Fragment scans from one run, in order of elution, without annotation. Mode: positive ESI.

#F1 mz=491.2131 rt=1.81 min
70.011 95
100.979 60
129.063 61
154.016 84
155.046 60
171.045 277
182.015 736
183.018 60
183.119 71
199.044 54
229.131 999
230.134 144
246.022 97
263.049 116

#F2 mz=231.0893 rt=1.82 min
118.023 101
130.026 219
143.035 399
144.043 124
146.026 69
148.935 74
150.933 100
154.031 107
156.046 129
157.054 119
158.062 999
159.066 123
167.040 110
168.048 307

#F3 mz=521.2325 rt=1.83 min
86.010 201
120.039 210
130.010 186
143.044 242
147.041 469
171.045 340
177.071 189
187.041 244
197.100 152
204.072 501
215.114 310
259.071 204
317.130 999
318.132 136

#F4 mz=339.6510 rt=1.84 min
70.011 64
86.011 186
116.028 87
120.040 999
121.042 95
143.045 95
158.059 84
159.042 103
171.045 132
175.088 222
177.071 425
187.042 59
261.103 191
326.131 66

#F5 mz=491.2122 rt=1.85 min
70.011 111
100.977 46
129.063 68
136.002 46
171.044 282
182.015 649
183.018 64
183.119 87
199.042 54
229.131 999
230.133 135
246.020 61
263.048 112
427.212 56

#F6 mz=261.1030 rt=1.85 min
86.048 161
98.929 613
107.005 999
113.027 220
116.944 458
134.957 157
136.037 870
154.039 541
155.046 400
156.993 392
167.950 303
182.976 482
185.964 727
200.990 924

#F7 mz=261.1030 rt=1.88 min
70.011 150
98.015 181
98.930 403
107.005 999
113.028 180
116.944 208
134.958 146
136.038 980
154.039 429
155.046 331
156.992 178
182.976 241
185.964 452
200.990 641

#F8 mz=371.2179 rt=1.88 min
84.031 208
86.047 55
129.063 999
130.066 61
139.049 38
195.084 50
222.099 68
223.084 30
240.112 181
241.113 29
258.124 65
260.176 42
270.162 39
371.216 59

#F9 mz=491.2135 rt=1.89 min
70.011 63
100.978 53
129.063 84
154.015 56
164.001 53
171.044 280
182.015 628
183.019 62
183.120 78
199.043 73
229.131 999
230.134 131
246.021 96
263.049 151

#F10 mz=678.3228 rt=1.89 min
147.040 58
175.088 80
235.061 99
244.107 301
304.088 156
322.099 274
332.131 108
389.182 58
407.196 105
417.179 163
435.191 181
457.196 180
675.329 56
678.322 999

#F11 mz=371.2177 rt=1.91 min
83.995 37
84.031 204
86.047 76
129.063 999
130.066 70
139.049 40
195.085 37
222.099 68
223.083 39
240.112 165
258.125 87
260.177 37
270.161 36
371.218 93

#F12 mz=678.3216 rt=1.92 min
147.040 92
235.060 183
244.107 532
304.088 275
322.099 435
332.132 108
389.183 131
407.194 214
408.196 70
417.179 281
435.190 356
436.202 78
457.198 168
678.323 999

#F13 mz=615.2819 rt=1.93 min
70.011 44
129.063 120
150.023 95
209.066 79
222.099 56
240.112 156
247.089 999
248.092 155
249.088 56
286.122 51
351.154 115
369.165 220
466.224 58
615.281 311

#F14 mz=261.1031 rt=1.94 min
70.011 155
98.014 150
98.929 228
107.005 999
113.028 145
116.944 186
119.008 129
136.038 902
154.039 529
155.047 330
156.992 133
182.977 155
185.964 247
200.989 381

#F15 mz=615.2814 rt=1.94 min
129.063 129
150.023 105
181.067 49
209.065 76
222.099 56
240.112 155
247.089 999
248.092 134
249.086 51
286.122 43
351.155 120
369.166 179
466.224 44
615.282 274

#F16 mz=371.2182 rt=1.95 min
70.011 37
83.995 87
84.031 233
86.048 122
129.063 999
130.066 68
136.038 41
139.050 48
222.098 48
223.083 44
240.111 143
258.126 74
260.176 51
371.219 47

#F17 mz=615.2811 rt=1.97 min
129.063 120
150.023 97
181.067 49
209.066 70
222.098 53
240.112 138
247.089 999
248.092 113
249.088 43
286.122 49
351.154 106
369.166 197
466.225 43
615.282 262

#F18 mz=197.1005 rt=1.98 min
70.012 174
72.028 84
98.013 129
98.929 165
116.944 118
124.071 207
132.919 121
150.934 209
153.030 83
154.038 610
157.033 93
169.102 158
184.045 999
197.101 312

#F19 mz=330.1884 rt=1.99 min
70.012 262
84.031 252
98.929 545
110.027 279
116.944 394
134.957 255
149.024 277
150.934 233
176.958 526
192.934 543
194.972 881
210.946 999
212.983 508
251.954 239

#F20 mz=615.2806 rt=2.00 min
70.011 58
129.062 142
150.023 102
181.067 52
209.066 88
222.099 70
240.112 158
247.089 999
248.092 136
249.087 58
286.121 50
351.153 113
369.165 206
615.281 263

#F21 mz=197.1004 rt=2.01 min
70.011 265
72.028 124
98.014 191
98.929 185
124.072 304
132.919 181
141.102 153
150.934 218
153.030 82
154.038 799
158.039 84
169.101 263
184.045 999
197.100 404

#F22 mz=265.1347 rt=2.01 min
70.011 94
72.028 434
84.030 140
86.048 120
91.005 58
102.923 58
110.028 280
120.039 999
121.043 60
129.062 149
131.008 54
136.038 66
166.053 147
244.144 64

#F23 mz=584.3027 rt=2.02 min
70.011 110
127.047 999
147.040 115
155.047 824
171.045 186
268.109 157
284.142 129
325.136 315
410.230 258
430.221 331
438.228 368
439.229 105
527.281 303
584.303 507

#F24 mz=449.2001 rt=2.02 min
104.008 546
116.029 647
129.064 111
130.047 543
141.028 245
157.063 300
175.077 666
185.062 999
194.972 115
203.076 459
205.072 111
244.091 106
247.090 338
316.118 122

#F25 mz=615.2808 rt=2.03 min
70.011 50
129.063 132
150.023 97
181.067 52
209.066 74
222.099 60
240.111 163
247.089 999
248.092 137
249.086 47
286.122 45
351.154 111
369.166 188
615.281 239

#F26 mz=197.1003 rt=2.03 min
70.011 209
72.028 111
98.013 184
98.929 167
116.944 108
124.072 314
132.919 184
150.933 281
153.031 94
154.039 774
158.038 93
169.102 223
184.044 999
197.100 284

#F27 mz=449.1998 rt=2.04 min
104.008 634
116.028 654
129.062 107
130.047 665
141.029 227
157.063 255
175.077 712
185.062 999
186.065 117
194.972 106
203.075 511
205.073 134
247.088 321
316.117 113

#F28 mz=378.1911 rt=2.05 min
70.011 39
110.028 154
116.029 248
120.039 89
127.046 33
129.063 31
136.038 999
137.042 86
176.051 82
177.070 26
190.094 30
221.078 191
235.121 207
249.076 68

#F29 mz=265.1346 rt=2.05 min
70.012 273
72.029 138
84.031 196
86.047 288
110.027 646
120.039 999
121.042 145
129.061 137
136.039 333
156.042 220
166.051 141
178.068 104
185.071 112
203.963 90

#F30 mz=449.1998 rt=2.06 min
70.012 74
104.008 601
116.029 628
130.047 595
141.028 237
157.063 322
175.077 682
185.062 999
186.066 85
199.082 74
203.075 552
205.073 124
247.090 327
316.117 104

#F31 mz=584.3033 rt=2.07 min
70.011 104
127.047 999
147.040 142
155.047 802
171.045 234
268.109 164
284.143 137
325.136 313
410.232 336
430.223 327
438.227 401
439.230 120
527.279 284
584.304 543

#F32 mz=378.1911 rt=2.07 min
70.012 50
72.027 33
110.028 66
116.029 222
120.039 114
129.063 39
136.038 999
137.041 102
173.061 34
176.052 38
177.073 36
221.078 97
235.121 209
249.076 50

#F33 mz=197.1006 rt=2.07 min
84.031 62
98.929 167
116.943 74
124.072 79
131.022 61
132.919 170
134.961 59
150.934 197
154.039 265
157.038 99
158.038 73
169.102 54
184.044 999
197.099 80

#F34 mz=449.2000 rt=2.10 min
104.008 527
116.029 659
130.047 622
141.029 227
157.063 258
159.043 116
175.077 671
185.062 999
186.066 110
203.075 574
205.073 151
244.091 99
247.090 321
316.116 106

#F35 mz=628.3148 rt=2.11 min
104.008 135
129.063 93
147.077 162
226.131 143
227.079 53
244.143 999
245.146 127
314.101 353
315.105 51
315.187 117
344.169 75
385.143 68
626.319 57
628.314 841

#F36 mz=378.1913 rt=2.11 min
70.011 62
72.028 41
86.010 34
110.028 75
116.028 204
120.040 143
127.047 51
129.063 44
136.037 999
137.041 107
155.047 32
173.061 85
221.078 57
235.121 168

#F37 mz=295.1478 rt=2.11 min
70.011 53
84.032 84
91.006 184
98.929 99
110.029 82
116.944 83
119.008 201
120.039 68
129.063 92
134.957 46
136.038 999
137.041 139
194.972 121
212.985 55

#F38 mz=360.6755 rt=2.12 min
70.012 231
83.994 102
84.031 197
86.047 131
110.028 999
116.028 574
129.063 826
156.042 135
166.028 102
176.088 177
226.094 161
235.095 110
251.129 112
289.142 122

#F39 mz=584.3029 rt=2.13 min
70.011 120
127.047 999
147.040 153
155.047 821
171.044 240
268.109 218
284.144 154
325.136 285
410.231 324
414.190 137
430.222 337
438.228 363
527.279 242
584.304 515

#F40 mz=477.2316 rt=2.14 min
70.011 166
86.048 63
123.998 62
129.062 150
143.046 81
150.020 332
151.027 315
157.062 377
168.034 212
185.063 73
214.028 300
229.131 999
230.134 178
249.069 220

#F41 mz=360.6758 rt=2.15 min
70.011 149
84.031 214
86.047 109
110.028 999
116.028 638
129.063 879
156.042 122
166.028 119
176.087 217
226.094 183
235.096 121
251.129 108
289.141 156
337.137 129

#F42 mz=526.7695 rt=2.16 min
70.011 84
110.028 288
129.063 71
155.048 73
203.075 999
204.079 107
223.131 348
240.112 86
251.129 168
361.186 114
376.181 113
411.721 86
424.710 105
526.771 156

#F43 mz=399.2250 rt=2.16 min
110.027 166
112.043 98
115.044 109
116.029 118
129.063 136
181.067 153
209.065 267
240.122 90
251.092 115
268.121 122
271.157 99
286.133 999
287.137 134
399.225 703

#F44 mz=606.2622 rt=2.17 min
140.033 118
171.045 212
185.064 131
203.076 999
217.057 428
231.074 553
243.111 240
245.055 649
328.100 132
346.111 540
358.150 115
419.187 128
454.223 229
475.163 156

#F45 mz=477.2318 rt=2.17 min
70.012 138
86.011 96
86.047 123
129.062 181
150.020 360
151.027 401
157.063 407
168.034 230
171.045 96
185.062 110
214.027 239
229.130 999
230.134 127
249.069 178

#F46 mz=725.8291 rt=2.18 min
145.013 269
187.078 999
357.164 781
454.223 941
455.228 180
511.248 989
512.252 290
517.221 209
563.771 442
564.274 321
616.293 431
644.801 218
645.302 225
673.318 247

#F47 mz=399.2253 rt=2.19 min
86.047 118
110.028 218
115.044 121
116.028 155
129.027 92
129.063 158
181.067 138
209.066 281
251.092 124
268.121 122
271.158 111
286.133 999
287.136 134
399.226 653

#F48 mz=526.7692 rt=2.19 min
70.011 121
110.028 298
127.047 83
129.063 120
203.075 999
204.078 100
223.131 358
240.112 129
251.129 207
361.185 139
376.180 114
411.720 145
424.709 131
526.771 142

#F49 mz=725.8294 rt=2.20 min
145.013 259
187.078 925
244.107 206
357.164 688
454.223 858
511.248 999
512.250 292
563.772 508
564.274 272
616.294 439
644.801 320
645.300 235
673.316 248
725.831 192

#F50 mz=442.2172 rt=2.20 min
70.011 236
86.011 336
86.048 236
110.027 999
116.028 720
127.047 357
143.044 274
147.041 265
155.047 434
171.045 455
244.107 818
399.685 259
416.217 955
433.165 298

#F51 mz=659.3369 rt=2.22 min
132.037 291
171.081 396
243.086 729
258.088 367
259.072 345
270.162 271
276.101 350
329.168 412
355.113 335
356.097 239
373.124 466
384.214 432
390.152 562
659.338 999

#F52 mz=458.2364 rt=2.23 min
70.011 160
84.031 136
86.047 250
129.063 279
131.079 111
203.075 999
204.078 87
229.130 89
240.112 155
242.128 129
245.090 90
341.240 88
373.163 172
444.236 91

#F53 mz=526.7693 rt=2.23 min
110.028 299
127.046 261
155.048 260
183.119 322
203.076 999
211.118 305
217.094 380
223.131 299
240.111 449
251.128 216
312.177 286
318.151 240
339.190 534
438.262 225

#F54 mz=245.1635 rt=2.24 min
70.011 78
83.995 192
84.031 190
86.047 999
87.051 86
110.027 170
120.040 78
129.063 125
156.994 64
175.085 87
181.065 61
185.965 111
197.101 93
200.991 118

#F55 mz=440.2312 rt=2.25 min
70.012 163
86.011 121
86.047 127
110.028 253
116.029 145
127.047 737
129.063 110
143.045 184
155.047 999
171.044 189
183.120 139
244.107 108
416.218 168
425.208 125

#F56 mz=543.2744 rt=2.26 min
70.011 133
86.048 113
115.044 132
143.081 150
171.045 119
198.094 204
226.095 517
244.108 152
258.088 269
259.073 283
276.100 225
356.134 208
373.161 999
374.165 190

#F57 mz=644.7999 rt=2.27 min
70.012 252
127.046 246
155.047 455
171.044 257
187.078 999
244.107 299
357.165 652
375.175 270
425.205 294
432.202 378
454.223 601
511.247 594
583.318 284
642.317 332

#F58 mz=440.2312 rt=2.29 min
70.011 113
86.047 83
110.028 123
116.028 92
127.047 734
129.063 107
143.044 162
155.047 999
156.049 85
171.044 166
183.119 150
240.148 81
255.124 110
425.205 139

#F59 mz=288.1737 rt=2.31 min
69.016 57
70.012 21
72.028 86
86.047 999
87.050 52
118.044 238
129.063 272
143.081 75
157.064 32
171.082 43
175.077 169

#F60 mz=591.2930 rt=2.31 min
110.028 250
157.063 144
185.062 233
223.131 392
235.070 277
251.129 239
332.131 999
333.135 172
361.186 130
376.180 112
411.720 144
424.710 285
425.210 156
591.294 598

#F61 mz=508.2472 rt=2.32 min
86.047 128
110.028 999
111.031 68
129.061 54
156.043 46
166.028 60
209.077 108
227.090 569
228.092 52
391.199 316
392.201 84
419.195 187
437.205 46
508.249 527

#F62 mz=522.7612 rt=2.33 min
70.012 152
86.047 352
129.063 199
131.079 180
148.025 291
157.063 188
185.063 295
235.070 380
240.112 202
242.128 264
332.131 999
333.134 190
373.160 176
472.235 281

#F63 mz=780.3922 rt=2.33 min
127.047 117
155.047 166
215.113 160
260.103 94
268.110 98
325.136 72
357.164 61
424.213 78
456.238 135
521.269 235
578.293 155
626.314 148
723.370 81
780.393 999

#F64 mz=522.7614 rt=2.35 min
86.047 432
129.062 250
131.079 212
148.025 280
157.063 226
185.062 289
187.078 200
235.069 439
240.112 208
242.127 259
332.131 999
333.134 197
357.165 217
472.235 281

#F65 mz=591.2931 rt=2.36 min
110.028 338
129.063 153
157.064 158
185.063 318
215.114 462
217.093 200
223.131 434
235.070 246
251.129 308
332.132 999
333.135 197
424.710 243
425.210 161
591.293 629

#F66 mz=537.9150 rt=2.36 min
86.011 179
129.063 193
143.045 205
145.024 201
155.048 168
171.045 558
173.024 295
175.088 173
215.114 209
242.091 398
288.065 184
331.147 999
332.151 186
416.217 470

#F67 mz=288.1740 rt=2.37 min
69.015 55
70.012 58
72.028 343
84.031 63
86.047 979
87.050 47
118.045 196
120.039 41
129.063 999
130.065 59
132.063 58
143.081 137
157.064 74
175.078 133

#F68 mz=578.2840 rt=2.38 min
120.040 180
185.062 307
203.076 188
217.108 178
229.131 999
259.054 197
268.110 171
312.176 226
332.114 259
350.125 216
375.140 168
376.179 325
428.207 270
514.284 239

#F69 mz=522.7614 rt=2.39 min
127.047 488
129.063 233
155.047 690
171.044 228
187.078 799
215.113 351
244.108 313
260.103 305
309.140 230
332.132 298
341.206 200
357.165 999
369.201 282
466.261 192

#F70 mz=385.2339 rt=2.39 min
70.011 383
86.047 143
110.027 119
129.063 146
155.047 92
169.101 290
183.119 999
184.123 106
189.094 282
197.100 225
211.118 351
229.131 186
286.159 777
287.161 114

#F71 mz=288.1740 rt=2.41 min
69.016 42
70.011 45
72.028 152
84.031 61
86.047 999
87.050 60
110.028 74
118.045 216
120.039 65
129.063 512
130.065 34
143.082 71
171.081 44
175.077 155

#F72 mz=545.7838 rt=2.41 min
70.011 170
127.047 404
155.047 597
187.078 98
203.075 999
204.078 91
242.091 211
260.104 658
261.106 120
311.167 87
366.682 214
367.184 104
402.221 91
545.784 139

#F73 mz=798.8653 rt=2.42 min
244.107 999
245.109 100
261.104 80
272.105 81
299.190 126
407.184 75
504.241 617
505.243 122
551.754 170
552.254 85
559.322 333
560.325 72
796.385 105
798.876 147

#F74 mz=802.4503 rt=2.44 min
84.031 46
244.107 999
245.110 122
261.103 84
299.191 132
396.250 52
407.183 74
504.241 421
505.245 113
531.326 64
559.322 222
560.324 75
603.313 50
802.450 979

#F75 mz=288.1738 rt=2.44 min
70.011 92
72.028 297
84.032 172
86.047 999
87.050 77
110.028 122
118.045 198
120.040 123
129.063 520
132.063 232
143.081 223
157.063 81
175.077 96
189.094 91

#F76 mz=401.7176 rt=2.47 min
70.011 327
84.031 293
129.063 359
130.010 248
136.037 500
147.040 595
181.103 212
227.079 237
233.105 243
244.107 999
261.103 170
281.179 201
288.185 178
299.191 427

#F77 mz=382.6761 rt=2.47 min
70.011 240
110.028 285
129.063 223
147.077 256
155.056 145
167.049 409
178.019 151
183.119 136
185.063 187
195.048 288
196.032 254
217.107 310
244.143 999
266.105 188

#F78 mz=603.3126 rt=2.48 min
70.011 62
136.038 104
147.040 143
169.101 125
197.100 213
217.094 60
233.105 64
244.107 999
245.110 127
261.103 72
360.180 54
407.185 91
504.241 68
603.314 209

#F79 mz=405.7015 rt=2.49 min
86.047 178
120.039 158
129.063 221
136.037 999
147.041 181
164.074 221
210.086 115
212.103 190
230.115 587
244.107 477
323.182 874
324.185 123
353.194 189
371.207 334

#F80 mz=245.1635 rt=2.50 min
86.047 999
130.025 174
144.044 99
156.046 89
157.054 336
158.061 104
167.040 332
168.048 323
170.064 220
171.072 331
172.080 659
182.066 702
183.070 83
228.078 98

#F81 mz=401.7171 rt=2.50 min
70.011 335
84.031 342
86.047 202
129.063 566
130.011 251
136.037 546
147.041 579
181.103 259
183.119 230
227.078 265
233.106 229
244.107 999
288.185 418
299.191 425

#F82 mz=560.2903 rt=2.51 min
70.011 117
86.047 111
127.047 134
129.063 141
155.047 128
157.100 93
171.044 62
203.075 322
217.093 999
218.096 112
230.126 83
231.074 480
232.077 57
329.204 81

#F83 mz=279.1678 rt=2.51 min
70.011 124
84.031 297
86.047 163
110.028 83
116.029 412
120.039 82
129.063 999
130.065 72
183.119 64
194.971 45
210.134 53
212.114 79
230.126 178
256.146 124

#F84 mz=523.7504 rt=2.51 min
70.011 154
84.032 95
86.047 116
110.028 307
129.063 336
133.021 124
201.096 156
217.093 999
218.096 118
227.089 253
229.093 123
244.070 113
244.106 129
245.092 332

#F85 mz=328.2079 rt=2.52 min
70.011 317
72.027 79
84.031 31
86.047 79
110.028 43
116.028 21
129.063 52
136.038 33
169.101 81
183.119 64
185.134 31
197.101 28
229.131 999
230.134 121

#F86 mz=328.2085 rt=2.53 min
70.011 352
72.028 68
84.031 34
86.047 79
98.014 28
110.028 40
120.039 23
129.063 63
136.038 28
169.102 77
183.119 87
197.101 24
229.131 999
230.133 109

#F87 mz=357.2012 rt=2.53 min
70.011 195
83.995 374
84.031 301
86.047 460
102.010 197
115.044 411
129.063 999
130.010 266
148.025 444
183.119 198
197.100 208
198.095 274
226.094 949
228.146 216

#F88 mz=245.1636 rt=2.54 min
83.995 192
84.032 230
86.047 999
110.027 107
130.025 164
157.055 319
158.059 167
167.040 302
168.048 237
170.064 187
171.072 299
172.080 513
173.084 114
182.066 694

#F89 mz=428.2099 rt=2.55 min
70.011 425
110.028 432
129.062 261
155.048 254
183.119 270
217.093 525
266.105 276
269.087 624
272.142 999
302.129 301
363.166 350
380.161 617
380.662 260
397.157 465

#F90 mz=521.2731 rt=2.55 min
70.012 368
86.047 353
110.027 448
129.063 873
155.047 274
171.045 330
201.096 571
217.093 432
227.085 287
229.095 549
244.107 999
245.092 910
352.137 324
438.216 484

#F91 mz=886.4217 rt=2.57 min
244.107 81
296.106 72
324.141 225
437.232 149
522.216 97
540.227 67
551.280 80
573.289 66
653.315 204
654.320 78
670.342 999
671.343 396
672.343 94
886.421 342

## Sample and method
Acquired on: impact HD
Sample: setting: anaerobic; extract: 50% methanol-water; run type: medium control; medium: diluted BHI; treatment: coffee extract; time: 48 h
Title: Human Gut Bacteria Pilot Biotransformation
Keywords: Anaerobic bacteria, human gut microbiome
